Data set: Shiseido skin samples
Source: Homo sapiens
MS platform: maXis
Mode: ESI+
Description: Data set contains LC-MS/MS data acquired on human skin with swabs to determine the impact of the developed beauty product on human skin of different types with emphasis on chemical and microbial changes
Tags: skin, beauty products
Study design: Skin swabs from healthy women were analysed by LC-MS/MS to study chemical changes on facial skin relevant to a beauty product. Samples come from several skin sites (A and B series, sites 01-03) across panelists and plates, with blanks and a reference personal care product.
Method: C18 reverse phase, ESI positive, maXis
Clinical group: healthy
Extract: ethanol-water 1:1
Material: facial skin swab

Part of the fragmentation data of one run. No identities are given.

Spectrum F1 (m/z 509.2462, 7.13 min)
| mz | int |
| --- | --- |
| 359.2451 | 263 |
| 360.2483 | 281 |
| 427.3388 | 1000 |
| 428.3428 | 335 |
| 429.2928 | 254 |
| 429.3459 | 339 |
| 447.2959 | 377 |
| 498.4982 | 323 |
| 498.9917 | 240 |
| 509.2494 | 937 |

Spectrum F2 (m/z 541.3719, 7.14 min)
| mz | int |
| --- | --- |
| 157.1047 | 58 |
| 183.0763 | 45 |
| 207.0529 | 45 |
| 389.2515 | 45 |
| 458.3524 | 228 |
| 507.4684 | 47 |
| 507.5178 | 57 |
| 523.4429 | 52 |
| 539.3694 | 50 |
| 541.3697 | 1000 |

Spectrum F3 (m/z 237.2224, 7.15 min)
| mz | int |
| --- | --- |
| 109.1116 | 178 |
| 135.1125 | 258 |
| 163.0809 | 242 |
| 218.9165 | 146 |
| 221.1498 | 302 |
| 237.2251 | 1000 |

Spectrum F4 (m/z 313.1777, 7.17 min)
| mz | int |
| --- | --- |
| 149.0604 | 44 |
| 183.2129 | 57 |
| 219.2067 | 52 |
| 224.1547 | 77 |
| 269.0775 | 21 |
| 294.0667 | 35 |
| 295.2100 | 54 |
| 309.7952 | 21 |
| 311.2535 | 47 |
| 313.1780 | 1000 |

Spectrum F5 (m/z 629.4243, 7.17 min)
| mz | int |
| --- | --- |
| 89.0614 | 24 |
| 133.0848 | 67 |
| 177.1182 | 32 |
| 337.1015 | 36 |
| 415.2538 | 148 |
| 416.2641 | 37 |
| 437.2441 | 26 |
| 611.4678 | 25 |
| 626.9257 | 27 |
| 629.4220 | 1000 |

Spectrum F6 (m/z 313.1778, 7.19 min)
| mz | int |
| --- | --- |
| 226.9537 | 83 |
| 235.1308 | 62 |
| 237.8559 | 56 |
| 245.1107 | 50 |
| 259.1198 | 55 |
| 267.2134 | 64 |
| 271.0669 | 48 |
| 273.1311 | 56 |
| 311.1923 | 80 |
| 313.1766 | 1000 |

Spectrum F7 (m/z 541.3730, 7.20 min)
| mz | int |
| --- | --- |
| 133.0865 | 60 |
| 151.0942 | 24 |
| 177.1142 | 20 |
| 283.1776 | 19 |
| 327.2014 | 393 |
| 328.2048 | 62 |
| 329.2072 | 32 |
| 523.4125 | 30 |
| 524.4338 | 22 |
| 541.3705 | 1000 |

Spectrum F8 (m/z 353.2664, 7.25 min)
| mz | int |
| --- | --- |
| 103.0746 | 573 |
| 123.0781 | 566 |
| 153.1573 | 629 |
| 159.0019 | 699 |
| 195.1440 | 496 |
| 209.1496 | 552 |
| 313.2889 | 482 |
| 328.1615 | 454 |
| 331.3116 | 1000 |
| 349.3133 | 371 |

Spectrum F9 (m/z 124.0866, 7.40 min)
| mz | int |
| --- | --- |
| 123.0904 | 201 |
| 124.0395 | 137 |
| 124.0877 | 1000 |

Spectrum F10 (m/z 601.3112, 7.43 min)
| mz | int |
| --- | --- |
| 233.1138 | 50 |
| 244.1690 | 49 |
| 259.0348 | 84 |
| 315.0974 | 116 |
| 316.1064 | 67 |
| 325.2694 | 76 |
| 499.2368 | 100 |
| 504.5793 | 45 |
| 599.4095 | 332 |
| 601.3124 | 1000 |

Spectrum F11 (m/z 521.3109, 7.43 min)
| mz | int |
| --- | --- |
| 81.0695 | 51 |
| 287.1759 | 55 |
| 365.2868 | 52 |
| 421.3686 | 52 |
| 441.3551 | 1000 |
| 442.3616 | 382 |
| 507.4969 | 101 |
| 518.8583 | 60 |
| 519.2639 | 132 |
| 519.3193 | 82 |

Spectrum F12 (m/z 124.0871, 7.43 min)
| mz | int |
| --- | --- |
| 123.0891 | 136 |
| 124.0369 | 133 |
| 124.0887 | 1000 |

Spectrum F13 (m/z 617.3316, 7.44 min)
| mz | int |
| --- | --- |
| 103.0747 | 85 |
| 130.9665 | 75 |
| 145.0988 | 64 |
| 203.0830 | 71 |
| 311.2134 | 69 |
| 325.2885 | 69 |
| 497.3774 | 90 |
| 505.8488 | 60 |
| 615.3941 | 93 |
| 617.3335 | 1000 |

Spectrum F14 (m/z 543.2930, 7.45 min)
| mz | int |
| --- | --- |
| 261.1825 | 102 |
| 365.3090 | 149 |
| 367.0652 | 121 |
| 372.7986 | 108 |
| 423.3422 | 636 |
| 427.3144 | 114 |
| 540.3713 | 101 |
| 541.3275 | 116 |
| 541.3635 | 102 |
| 543.2951 | 1000 |

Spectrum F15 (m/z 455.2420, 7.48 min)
| mz | int |
| --- | --- |
| 117.0942 | 87 |
| 142.9411 | 291 |
| 144.9403 | 81 |
| 155.1059 | 85 |
| 195.0615 | 78 |
| 265.2211 | 81 |
| 325.2768 | 99 |
| 356.3179 | 82 |
| 453.3298 | 224 |
| 455.2411 | 1000 |

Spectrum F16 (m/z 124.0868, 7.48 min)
| mz | int |
| --- | --- |
| 123.0924 | 57 |
| 124.0418 | 146 |
| 124.0863 | 1000 |
| 124.4058 | 17 |

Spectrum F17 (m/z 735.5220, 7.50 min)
| mz | int |
| --- | --- |
| 268.9661 | 109 |
| 287.1861 | 105 |
| 373.7059 | 92 |
| 497.3263 | 95 |
| 638.4408 | 97 |
| 686.0789 | 106 |
| 733.2768 | 143 |
| 733.4488 | 156 |
| 733.5054 | 143 |
| 735.5220 | 1000 |

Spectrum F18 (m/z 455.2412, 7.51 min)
| mz | int |
| --- | --- |
| 109.0969 | 76 |
| 142.9391 | 106 |
| 197.1236 | 94 |
| 258.2547 | 73 |
| 375.2092 | 91 |
| 384.3058 | 82 |
| 436.3794 | 95 |
| 439.3853 | 114 |
| 453.3176 | 162 |
| 455.2449 | 1000 |

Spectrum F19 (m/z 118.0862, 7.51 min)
| mz | int |
| --- | --- |
| 118.0857 | 1000 |
| 118.1452 | 177 |

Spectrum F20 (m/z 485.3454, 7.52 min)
| mz | int |
| --- | --- |
| 143.1088 | 72 |
| 179.1436 | 76 |
| 312.2686 | 68 |
| 405.3583 | 188 |
| 417.1932 | 65 |
| 467.2435 | 67 |
| 483.2076 | 75 |
| 483.3641 | 91 |
| 483.7327 | 87 |
| 485.3460 | 1000 |

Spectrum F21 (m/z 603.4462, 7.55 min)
| mz | int |
| --- | --- |
| 262.1115 | 24 |
| 330.1992 | 24 |
| 389.2505 | 33 |
| 418.2794 | 21 |
| 447.3182 | 21 |
| 568.3325 | 21 |
| 573.4053 | 45 |
| 574.4020 | 36 |
| 600.4587 | 24 |
| 603.4435 | 1000 |

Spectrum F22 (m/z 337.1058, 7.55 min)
| mz | int |
| --- | --- |
| 137.0726 | 222 |
| 167.1446 | 226 |
| 181.1724 | 229 |
| 263.8564 | 193 |
| 265.0848 | 165 |
| 269.2440 | 234 |
| 328.9193 | 200 |
| 335.2937 | 210 |
| 337.1059 | 1000 |

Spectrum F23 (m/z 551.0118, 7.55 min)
| mz | int |
| --- | --- |
| 117.9554 | 818 |
| 152.0813 | 415 |
| 271.9210 | 415 |
| 449.2505 | 373 |
| 471.3607 | 1000 |
| 487.3504 | 381 |
| 527.0022 | 538 |
| 537.9921 | 466 |
| 549.3490 | 517 |
| 549.3770 | 483 |

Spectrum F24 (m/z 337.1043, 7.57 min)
| mz | int |
| --- | --- |
| 183.1332 | 86 |
| 188.8261 | 91 |
| 220.1720 | 100 |
| 227.1956 | 94 |
| 241.1827 | 129 |
| 242.9009 | 144 |
| 266.8399 | 124 |
| 303.6783 | 117 |
| 321.3116 | 94 |
| 337.1066 | 1000 |

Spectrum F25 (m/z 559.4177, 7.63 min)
| mz | int |
| --- | --- |
| 165.0927 | 45 |
| 227.0429 | 41 |
| 229.1570 | 43 |
| 303.0669 | 37 |
| 422.2574 | 42 |
| 529.3677 | 126 |
| 530.3693 | 71 |
| 543.0516 | 50 |
| 557.4279 | 40 |
| 559.4183 | 1000 |

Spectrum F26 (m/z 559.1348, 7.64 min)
| mz | int |
| --- | --- |
| 133.0841 | 115 |
| 147.0765 | 84 |
| 233.0738 | 117 |
| 301.0575 | 85 |
| 324.1895 | 84 |
| 362.1012 | 108 |
| 423.2984 | 115 |
| 437.7713 | 94 |
| 547.3593 | 107 |
| 559.1365 | 1000 |

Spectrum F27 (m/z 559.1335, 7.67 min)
| mz | int |
| --- | --- |
| 89.0600 | 852 |
| 131.0708 | 479 |
| 144.0746 | 699 |
| 177.1132 | 1000 |
| 304.1516 | 507 |
| 313.3042 | 642 |
| 349.1958 | 579 |
| 428.7592 | 488 |
| 480.4362 | 627 |
| 559.1329 | 963 |

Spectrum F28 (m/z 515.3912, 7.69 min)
| mz | int |
| --- | --- |
| 162.1585 | 134 |
| 173.1331 | 108 |
| 189.0940 | 116 |
| 372.2606 | 114 |
| 430.6646 | 111 |
| 485.3508 | 327 |
| 507.5077 | 182 |
| 512.4271 | 116 |
| 513.3532 | 287 |
| 515.3975 | 1000 |

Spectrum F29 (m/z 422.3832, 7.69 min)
| mz | int |
| --- | --- |
| 117.0931 | 280 |
| 165.1367 | 214 |
| 197.2198 | 233 |
| 215.1482 | 223 |
| 235.0544 | 267 |
| 256.2810 | 343 |
| 285.2715 | 242 |
| 367.1265 | 274 |
| 376.8918 | 248 |
| 405.3572 | 1000 |

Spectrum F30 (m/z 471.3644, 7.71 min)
| mz | int |
| --- | --- |
| 234.9302 | 104 |
| 257.0973 | 140 |
| 301.0987 | 94 |
| 329.0999 | 88 |
| 399.3106 | 273 |
| 433.9018 | 99 |
| 441.3197 | 844 |
| 442.3195 | 202 |
| 456.3536 | 173 |
| 471.3665 | 1000 |

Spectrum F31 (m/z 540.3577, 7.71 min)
| mz | int |
| --- | --- |
| 99.1181 | 61 |
| 226.2165 | 54 |
| 283.2641 | 54 |
| 313.3055 | 55 |
| 333.1842 | 68 |
| 465.2637 | 69 |
| 489.3359 | 82 |
| 521.1301 | 60 |
| 537.0058 | 76 |
| 540.3527 | 1000 |

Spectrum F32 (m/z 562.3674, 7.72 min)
| mz | int |
| --- | --- |
| 255.9753 | 373 |
| 289.1237 | 307 |
| 309.2788 | 1000 |
| 310.2740 | 227 |
| 371.2430 | 242 |
| 392.7423 | 364 |
| 421.3223 | 233 |
| 423.3014 | 251 |
| 503.7029 | 325 |
| 515.1810 | 287 |

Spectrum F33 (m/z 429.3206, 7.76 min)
| mz | int |
| --- | --- |
| 213.0694 | 73 |
| 226.9478 | 53 |
| 305.0867 | 49 |
| 333.2883 | 51 |
| 355.2776 | 236 |
| 397.2903 | 724 |
| 398.2984 | 67 |
| 427.3431 | 67 |
| 427.3751 | 57 |
| 429.3191 | 1000 |

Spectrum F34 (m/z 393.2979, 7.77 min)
| mz | int |
| --- | --- |
| 166.0631 | 108 |
| 277.3060 | 108 |
| 283.2470 | 84 |
| 311.2523 | 91 |
| 313.0868 | 100 |
| 337.1131 | 58 |
| 390.9018 | 120 |
| 391.2622 | 138 |
| 393.2991 | 1000 |

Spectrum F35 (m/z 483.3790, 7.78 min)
| mz | int |
| --- | --- |
| 147.0811 | 64 |
| 191.1039 | 40 |
| 197.1255 | 41 |
| 217.1345 | 49 |
| 227.1229 | 47 |
| 228.0650 | 35 |
| 242.0294 | 41 |
| 313.3073 | 45 |
| 481.3602 | 574 |
| 483.3760 | 1000 |

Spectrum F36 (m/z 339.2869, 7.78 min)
| mz | int |
| --- | --- |
| 123.0556 | 108 |
| 147.0184 | 125 |
| 147.1129 | 68 |
| 237.1514 | 118 |
| 251.2422 | 191 |
| 282.1207 | 120 |
| 295.2804 | 103 |
| 317.2026 | 107 |
| 337.1057 | 114 |
| 339.2848 | 1000 |

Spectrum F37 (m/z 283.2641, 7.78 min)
| mz | int |
| --- | --- |
| 97.0676 | 568 |
| 153.1255 | 816 |
| 223.2071 | 496 |
| 243.9926 | 768 |
| 247.2371 | 944 |
| 248.2420 | 528 |
| 248.8915 | 144 |
| 265.2563 | 1000 |
| 279.9130 | 424 |
| 283.2682 | 512 |

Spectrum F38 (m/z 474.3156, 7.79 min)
| mz | int |
| --- | --- |
| 105.0691 | 195 |
| 134.0876 | 257 |
| 345.2853 | 158 |
| 381.3191 | 153 |
| 397.3295 | 1000 |
| 398.3304 | 193 |
| 399.3040 | 237 |
| 441.3206 | 286 |
| 457.3455 | 183 |
| 474.3128 | 736 |

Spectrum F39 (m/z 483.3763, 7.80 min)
| mz | int |
| --- | --- |
| 87.0517 | 42 |
| 125.0918 | 35 |
| 149.0669 | 44 |
| 189.1169 | 38 |
| 222.9404 | 41 |
| 225.0508 | 47 |
| 452.2997 | 38 |
| 481.2756 | 60 |
| 481.3607 | 281 |
| 483.3793 | 1000 |

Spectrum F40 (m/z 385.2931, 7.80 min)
| mz | int |
| --- | --- |
| 95.0880 | 182 |
| 125.0230 | 244 |
| 213.0534 | 141 |
| 265.1433 | 231 |
| 303.2958 | 138 |
| 311.2571 | 513 |
| 338.3435 | 200 |
| 353.2642 | 888 |
| 383.3145 | 389 |
| 385.2926 | 1000 |

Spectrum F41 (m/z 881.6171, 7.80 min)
| mz | int |
| --- | --- |
| 406.3214 | 55 |
| 411.2807 | 50 |
| 505.3350 | 54 |
| 592.3696 | 44 |
| 707.2722 | 53 |
| 823.9904 | 44 |
| 878.5628 | 54 |
| 878.6559 | 49 |
| 879.5565 | 107 |
| 881.6207 | 1000 |

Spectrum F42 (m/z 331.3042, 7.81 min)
| mz | int |
| --- | --- |
| 83.0877 | 205 |
| 97.0331 | 170 |
| 121.1013 | 269 |
| 151.1049 | 200 |
| 177.1464 | 163 |
| 189.0149 | 247 |
| 313.2955 | 353 |
| 329.1848 | 156 |
| 329.2370 | 152 |
| 331.3045 | 1000 |

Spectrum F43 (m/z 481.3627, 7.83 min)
| mz | int |
| --- | --- |
| 99.0417 | 102 |
| 151.0704 | 115 |
| 215.0184 | 151 |
| 267.1591 | 116 |
| 279.1130 | 118 |
| 313.2717 | 108 |
| 329.2387 | 103 |
| 399.3608 | 128 |
| 479.3391 | 220 |
| 481.3626 | 1000 |

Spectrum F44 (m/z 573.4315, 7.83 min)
| mz | int |
| --- | --- |
| 117.0869 | 29 |
| 226.9678 | 23 |
| 244.0436 | 28 |
| 286.2861 | 23 |
| 405.1774 | 23 |
| 453.9519 | 26 |
| 508.7729 | 24 |
| 536.9873 | 27 |
| 571.3774 | 50 |
| 573.4337 | 1000 |

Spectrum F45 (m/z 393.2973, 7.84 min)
| mz | int |
| --- | --- |
| 139.1469 | 231 |
| 149.0300 | 306 |
| 151.0962 | 233 |
| 191.1786 | 277 |
| 345.2363 | 155 |
| 362.8922 | 54 |
| 375.3491 | 86 |
| 391.2210 | 140 |
| 391.3094 | 238 |
| 393.2960 | 1000 |

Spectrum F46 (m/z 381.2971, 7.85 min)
| mz | int |
| --- | --- |
| 97.0695 | 121 |
| 155.1831 | 33 |
| 231.2117 | 40 |
| 241.0999 | 135 |
| 310.1151 | 48 |
| 363.3106 | 55 |
| 365.2120 | 120 |
| 377.6831 | 63 |
| 381.2981 | 1000 |

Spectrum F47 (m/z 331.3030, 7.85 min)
| mz | int |
| --- | --- |
| 133.0013 | 65 |
| 149.0458 | 258 |
| 218.8792 | 129 |
| 225.8323 | 315 |
| 231.1683 | 276 |
| 240.2749 | 254 |
| 251.2800 | 287 |
| 313.2906 | 588 |
| 329.1820 | 50 |
| 331.2997 | 1000 |

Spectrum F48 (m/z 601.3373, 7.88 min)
| mz | int |
| --- | --- |
| 305.1662 | 52 |
| 387.0763 | 45 |
| 423.3480 | 77 |
| 481.3912 | 250 |
| 482.3967 | 92 |
| 500.9365 | 45 |
| 521.3799 | 57 |
| 551.3278 | 44 |
| 599.4224 | 41 |
| 601.3315 | 1000 |

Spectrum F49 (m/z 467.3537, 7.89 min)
| mz | int |
| --- | --- |
| 151.1070 | 399 |
| 187.1478 | 552 |
| 213.1620 | 764 |
| 226.2138 | 1000 |
| 241.1930 | 586 |
| 258.2235 | 468 |
| 269.2625 | 882 |
| 287.2656 | 443 |
| 408.3312 | 419 |
| 449.3362 | 547 |

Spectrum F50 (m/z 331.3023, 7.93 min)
| mz | int |
| --- | --- |
| 95.0139 | 254 |
| 113.0764 | 169 |
| 117.0733 | 288 |
| 167.1074 | 173 |
| 279.2298 | 152 |
| 311.2940 | 165 |
| 313.2863 | 202 |
| 313.3055 | 235 |
| 329.2276 | 225 |
| 331.3024 | 1000 |

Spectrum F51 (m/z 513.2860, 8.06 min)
| mz | int |
| --- | --- |
| 239.1226 | 80 |
| 323.2413 | 84 |
| 373.2630 | 83 |
| 393.3311 | 107 |
| 475.3250 | 79 |
| 493.3541 | 107 |
| 495.2505 | 108 |
| 496.4092 | 86 |
| 510.4445 | 83 |
| 513.2798 | 1000 |

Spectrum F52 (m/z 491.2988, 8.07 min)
| mz | int |
| --- | --- |
| 132.9893 | 76 |
| 197.0193 | 66 |
| 207.1017 | 77 |
| 240.9199 | 59 |
| 261.1182 | 58 |
| 393.3449 | 60 |
| 411.3435 | 1000 |
| 412.3473 | 115 |
| 489.3747 | 59 |
| 491.2950 | 143 |

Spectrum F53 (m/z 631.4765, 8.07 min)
| mz | int |
| --- | --- |
| 115.0721 | 31 |
| 133.0907 | 30 |
| 139.1453 | 33 |
| 221.1525 | 31 |
| 241.1170 | 35 |
| 291.1537 | 30 |
| 305.2016 | 29 |
| 463.1223 | 30 |
| 629.4496 | 30 |
| 631.4714 | 1000 |

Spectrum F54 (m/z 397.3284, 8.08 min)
| mz | int |
| --- | --- |
| 132.1021 | 140 |
| 147.0241 | 168 |
| 281.1457 | 128 |
| 297.2593 | 95 |
| 325.2705 | 101 |
| 367.2871 | 251 |
| 367.3355 | 105 |
| 369.1992 | 88 |
| 395.3215 | 161 |
| 397.3292 | 1000 |

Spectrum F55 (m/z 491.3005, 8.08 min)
| mz | int |
| --- | --- |
| 269.1331 | 49 |
| 309.8068 | 44 |
| 379.1849 | 49 |
| 411.3409 | 1000 |
| 412.3509 | 330 |
| 452.3104 | 49 |
| 456.3432 | 55 |
| 475.3972 | 70 |
| 489.2871 | 56 |
| 489.3485 | 60 |

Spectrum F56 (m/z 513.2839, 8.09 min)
| mz | int |
| --- | --- |
| 142.9433 | 118 |
| 179.1146 | 142 |
| 297.2211 | 136 |
| 304.1299 | 119 |
| 306.9471 | 107 |
| 347.2238 | 136 |
| 393.3329 | 331 |
| 493.3027 | 140 |
| 511.3970 | 511 |
| 513.2840 | 1000 |

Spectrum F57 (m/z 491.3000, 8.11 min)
| mz | int |
| --- | --- |
| 235.1302 | 69 |
| 240.9131 | 127 |
| 243.8447 | 67 |
| 337.2526 | 64 |
| 393.3322 | 162 |
| 394.3660 | 88 |
| 411.3451 | 1000 |
| 412.3443 | 217 |
| 475.4049 | 98 |
| 489.3885 | 71 |

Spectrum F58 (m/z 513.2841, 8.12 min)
| mz | int |
| --- | --- |
| 242.8396 | 152 |
| 262.8633 | 129 |
| 264.8454 | 122 |
| 301.1618 | 180 |
| 393.3416 | 389 |
| 394.3344 | 167 |
| 395.2933 | 140 |
| 435.3304 | 132 |
| 451.9171 | 174 |
| 513.2852 | 1000 |

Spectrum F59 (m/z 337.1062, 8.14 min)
| mz | int |
| --- | --- |
| 136.0712 | 138 |
| 208.9131 | 75 |
| 209.0748 | 38 |
| 237.1633 | 97 |
| 242.8394 | 113 |
| 300.8064 | 57 |
| 335.2952 | 91 |
| 337.1051 | 1000 |

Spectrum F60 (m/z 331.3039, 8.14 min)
| mz | int |
| --- | --- |
| 99.0605 | 175 |
| 107.9671 | 162 |
| 117.0775 | 96 |
| 160.9165 | 99 |
| 165.0733 | 119 |
| 244.1077 | 90 |
| 272.9495 | 78 |
| 313.2182 | 76 |
| 329.1931 | 131 |
| 331.3022 | 1000 |

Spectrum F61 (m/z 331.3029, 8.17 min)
| mz | int |
| --- | --- |
| 112.1234 | 139 |
| 121.0716 | 183 |
| 131.0899 | 134 |
| 149.0585 | 99 |
| 184.8605 | 145 |
| 250.1602 | 121 |
| 252.2742 | 130 |
| 255.1250 | 113 |
| 313.2883 | 107 |
| 331.3069 | 1000 |

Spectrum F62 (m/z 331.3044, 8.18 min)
| mz | int |
| --- | --- |
| 75.0249 | 208 |
| 95.0324 | 208 |
| 119.0821 | 219 |
| 149.0732 | 214 |
| 150.0650 | 333 |
| 150.0997 | 185 |
| 260.0914 | 182 |
| 266.0169 | 164 |
| 313.2923 | 620 |
| 331.3002 | 1000 |

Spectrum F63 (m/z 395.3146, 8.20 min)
| mz | int |
| --- | --- |
| 95.0464 | 98 |
| 158.9663 | 135 |
| 187.9952 | 95 |
| 189.1265 | 105 |
| 330.2001 | 88 |
| 359.2390 | 72 |
| 375.3008 | 99 |
| 393.2036 | 194 |
| 393.3243 | 74 |
| 395.3103 | 1000 |

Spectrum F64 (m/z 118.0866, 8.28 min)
| mz | int |
| --- | --- |
| 108.5146 | 181 |
| 118.0859 | 1000 |

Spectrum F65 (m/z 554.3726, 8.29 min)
| mz | int |
| --- | --- |
| 163.0475 | 170 |
| 170.9360 | 212 |
| 191.1761 | 181 |
| 210.1155 | 223 |
| 285.1461 | 170 |
| 521.3549 | 173 |
| 536.9934 | 179 |
| 537.3912 | 179 |
| 552.4144 | 205 |
| 554.3788 | 1000 |

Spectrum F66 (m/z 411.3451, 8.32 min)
| mz | int |
| --- | --- |
| 109.0624 | 26 |
| 174.9906 | 32 |
| 269.9221 | 23 |
| 301.1426 | 42 |
| 406.9150 | 13 |
| 409.2722 | 32 |
| 411.3431 | 1000 |

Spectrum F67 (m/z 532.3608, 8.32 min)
| mz | int |
| --- | --- |
| 113.1302 | 179 |
| 117.0894 | 238 |
| 188.1040 | 298 |
| 198.2274 | 189 |
| 375.2025 | 194 |
| 428.6896 | 189 |
| 455.3685 | 459 |
| 517.3304 | 191 |
| 530.3401 | 196 |
| 532.3671 | 1000 |

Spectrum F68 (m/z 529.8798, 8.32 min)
| mz | int |
| --- | --- |
| 221.1309 | 679 |
| 233.1443 | 731 |
| 341.3505 | 620 |
| 385.2794 | 716 |
| 429.3004 | 560 |
| 503.3710 | 649 |
| 513.9276 | 679 |
| 527.2744 | 545 |
| 527.3953 | 1000 |
| 528.3247 | 582 |

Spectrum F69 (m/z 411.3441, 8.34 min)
| mz | int |
| --- | --- |
| 171.0108 | 6 |
| 173.0757 | 6 |
| 216.9231 | 5 |
| 269.8731 | 7 |
| 284.8131 | 5 |
| 301.1350 | 16 |
| 366.8678 | 5 |
| 411.3440 | 1000 |

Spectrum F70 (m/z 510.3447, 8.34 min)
| mz | int |
| --- | --- |
| 123.1151 | 78 |
| 177.1102 | 129 |
| 282.3071 | 67 |
| 367.2834 | 63 |
| 369.8129 | 95 |
| 370.7782 | 63 |
| 382.7670 | 69 |
| 407.3480 | 82 |
| 421.2340 | 109 |
| 510.3453 | 1000 |

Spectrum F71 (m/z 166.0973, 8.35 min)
| mz | int |
| --- | --- |
| 84.0808 | 234 |
| 124.0856 | 220 |
| 139.1017 | 366 |
| 166.0989 | 1000 |

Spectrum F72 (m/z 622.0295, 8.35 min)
| mz | int |
| --- | --- |
| 106.9639 | 127 |
| 177.1291 | 171 |
| 229.1308 | 180 |
| 233.0808 | 245 |
| 240.8553 | 141 |
| 285.2971 | 119 |
| 289.9408 | 122 |
| 413.2677 | 352 |
| 619.4316 | 262 |
| 622.0304 | 1000 |

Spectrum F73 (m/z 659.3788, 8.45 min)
| mz | int |
| --- | --- |
| 208.1781 | 201 |
| 233.1697 | 123 |
| 267.1572 | 139 |
| 481.3905 | 191 |
| 510.3159 | 144 |
| 539.4384 | 419 |
| 540.4301 | 330 |
| 582.8481 | 139 |
| 644.0443 | 131 |
| 659.3732 | 1000 |

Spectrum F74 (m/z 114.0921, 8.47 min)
| mz | int |
| --- | --- |
| 113.1097 | 242 |
| 114.0909 | 1000 |

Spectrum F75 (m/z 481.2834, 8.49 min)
| mz | int |
| --- | --- |
| 95.0846 | 223 |
| 136.9720 | 322 |
| 167.0795 | 229 |
| 222.9761 | 150 |
| 226.9495 | 166 |
| 307.0553 | 180 |
| 323.0665 | 163 |
| 401.3539 | 202 |
| 450.7364 | 196 |
| 481.2837 | 1000 |

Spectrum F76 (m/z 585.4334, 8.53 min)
| mz | int |
| --- | --- |
| 95.0851 | 84 |
| 241.0945 | 80 |
| 259.8883 | 80 |
| 286.8324 | 118 |
| 443.3307 | 277 |
| 444.3387 | 105 |
| 485.3435 | 611 |
| 486.3519 | 105 |
| 505.3477 | 86 |
| 585.4307 | 1000 |

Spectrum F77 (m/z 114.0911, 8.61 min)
| mz | int |
| --- | --- |
| 113.1108 | 129 |
| 114.0934 | 1000 |
| 114.4448 | 28 |

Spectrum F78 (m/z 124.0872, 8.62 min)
| mz | int |
| --- | --- |
| 123.0908 | 110 |
| 124.0394 | 39 |
| 124.0869 | 1000 |
| 124.1283 | 5 |

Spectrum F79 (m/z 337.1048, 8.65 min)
| mz | int |
| --- | --- |
| 242.9010 | 113 |
| 260.8716 | 63 |
| 269.9939 | 183 |
| 337.1038 | 1000 |

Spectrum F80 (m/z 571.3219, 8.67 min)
| mz | int |
| --- | --- |
| 80.9552 | 88 |
| 283.2757 | 78 |
| 318.1747 | 78 |
| 423.3625 | 76 |
| 451.3742 | 164 |
| 538.5695 | 88 |
| 555.5367 | 82 |
| 568.5757 | 107 |
| 569.4688 | 62 |
| 571.3257 | 1000 |

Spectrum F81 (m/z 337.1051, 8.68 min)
| mz | int |
| --- | --- |
| 211.0586 | 124 |
| 265.1202 | 59 |
| 337.1016 | 1000 |

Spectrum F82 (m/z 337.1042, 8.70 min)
| mz | int |
| --- | --- |
| 219.9379 | 45 |
| 235.1350 | 45 |
| 242.8472 | 63 |
| 269.1757 | 71 |
| 280.1102 | 58 |
| 303.3075 | 36 |
| 303.3635 | 28 |
| 333.7699 | 31 |
| 337.1043 | 1000 |

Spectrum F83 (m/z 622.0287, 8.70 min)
| mz | int |
| --- | --- |
| 155.1047 | 118 |
| 184.8926 | 113 |
| 207.1465 | 110 |
| 208.0706 | 108 |
| 220.0166 | 124 |
| 367.9018 | 109 |
| 540.0194 | 130 |
| 543.4247 | 302 |
| 545.4266 | 112 |
| 622.0301 | 1000 |

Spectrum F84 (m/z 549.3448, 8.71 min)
| mz | int |
| --- | --- |
| 251.0492 | 106 |
| 299.3116 | 150 |
| 424.9799 | 112 |
| 426.4968 | 119 |
| 453.3366 | 124 |
| 469.3877 | 1000 |
| 470.3873 | 208 |
| 537.0071 | 237 |
| 537.4857 | 136 |
| 549.3448 | 148 |

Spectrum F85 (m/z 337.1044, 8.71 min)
| mz | int |
| --- | --- |
| 82.9426 | 116 |
| 207.1329 | 85 |
| 250.1171 | 61 |
| 279.1161 | 109 |
| 293.1645 | 81 |
| 317.1756 | 57 |
| 320.8026 | 57 |
| 321.3230 | 57 |
| 335.2947 | 51 |
| 337.1049 | 1000 |

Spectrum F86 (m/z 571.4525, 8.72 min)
| mz | int |
| --- | --- |
| 129.1262 | 36 |
| 219.2090 | 38 |
| 232.0954 | 43 |
| 266.9798 | 35 |
| 391.9646 | 38 |
| 499.3674 | 35 |
| 538.0062 | 36 |
| 569.3046 | 37 |
| 569.4352 | 48 |
| 571.4549 | 1000 |

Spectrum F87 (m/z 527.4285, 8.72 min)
| mz | int |
| --- | --- |
| 90.9782 | 57 |
| 161.0592 | 55 |
| 184.8841 | 53 |
| 190.9044 | 178 |
| 193.0540 | 63 |
| 222.9786 | 53 |
| 323.2505 | 46 |
| 484.9973 | 47 |
| 494.1607 | 51 |
| 527.4286 | 1000 |

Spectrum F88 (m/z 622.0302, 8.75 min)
| mz | int |
| --- | --- |
| 138.1008 | 82 |
| 193.0078 | 83 |
| 284.8151 | 110 |
| 285.8125 | 92 |
| 298.7759 | 82 |
| 377.3315 | 104 |
| 452.3661 | 104 |
| 618.7036 | 114 |
| 619.4126 | 131 |
| 622.0309 | 1000 |

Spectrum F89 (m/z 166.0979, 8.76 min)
| mz | int |
| --- | --- |
| 84.0638 | 93 |
| 109.0367 | 48 |
| 123.0867 | 115 |
| 124.0849 | 95 |
| 125.0825 | 242 |
| 166.0951 | 1000 |

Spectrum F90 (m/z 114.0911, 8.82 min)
| mz | int |
| --- | --- |
| 113.0718 | 129 |
| 113.8814 | 37 |
| 114.0616 | 166 |
| 114.0914 | 1000 |

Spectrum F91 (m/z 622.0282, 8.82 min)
| mz | int |
| --- | --- |
| 81.0347 | 201 |
| 85.1165 | 162 |
| 95.0117 | 241 |
| 135.1014 | 157 |
| 186.9649 | 142 |
| 226.2638 | 179 |
| 291.9382 | 166 |
| 352.2064 | 151 |
| 439.3300 | 157 |
| 622.0314 | 1000 |

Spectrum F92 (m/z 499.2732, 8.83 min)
| mz | int |
| --- | --- |
| 174.1574 | 81 |
| 223.1271 | 102 |
| 282.8146 | 121 |
| 284.8098 | 15 |
| 285.7968 | 42 |
| 410.3583 | 51 |
| 469.1081 | 42 |
| 497.3756 | 103 |
| 499.2757 | 1000 |

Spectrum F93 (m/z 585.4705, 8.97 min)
| mz | int |
| --- | --- |
| 123.0889 | 36 |
| 150.0605 | 37 |
| 165.0217 | 33 |
| 175.1268 | 33 |
| 233.2448 | 29 |
| 238.2228 | 32 |
| 300.7877 | 30 |
| 317.1872 | 37 |
| 583.5189 | 41 |
| 585.4709 | 1000 |

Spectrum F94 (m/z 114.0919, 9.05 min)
| mz | int |
| --- | --- |
| 114.0647 | 68 |
| 114.0912 | 1000 |
| 114.5578 | 24 |

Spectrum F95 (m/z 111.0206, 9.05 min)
| mz | int |
| --- | --- |
| 101.5581 | 1000 |

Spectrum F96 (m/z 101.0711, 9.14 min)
| mz | int |
| --- | --- |
| 99.5100 | 174 |
| 101.0722 | 1000 |

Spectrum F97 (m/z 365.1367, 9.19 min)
| mz | int |
| --- | --- |
| 138.9076 | 119 |
| 230.8742 | 190 |
| 292.8133 | 105 |
| 345.1017 | 92 |
| 346.1961 | 144 |
| 363.2897 | 176 |
| 365.1345 | 1000 |

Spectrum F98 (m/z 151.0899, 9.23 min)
| mz | int |
| --- | --- |
| 132.9673 | 233 |
| 151.0865 | 1000 |

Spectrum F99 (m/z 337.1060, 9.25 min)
| mz | int |
| --- | --- |
| 82.9420 | 80 |
| 133.0875 | 65 |
| 151.0952 | 70 |
| 158.9607 | 78 |
| 167.9181 | 72 |
| 179.1046 | 81 |
| 278.0222 | 71 |
| 290.1996 | 88 |
| 290.2499 | 56 |
| 337.1051 | 1000 |

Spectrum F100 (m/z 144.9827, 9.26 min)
| mz | int |
| --- | --- |
| 103.9572 | 224 |
| 121.9655 | 995 |
| 121.9932 | 158 |
| 129.0654 | 70 |
| 144.9806 | 1000 |
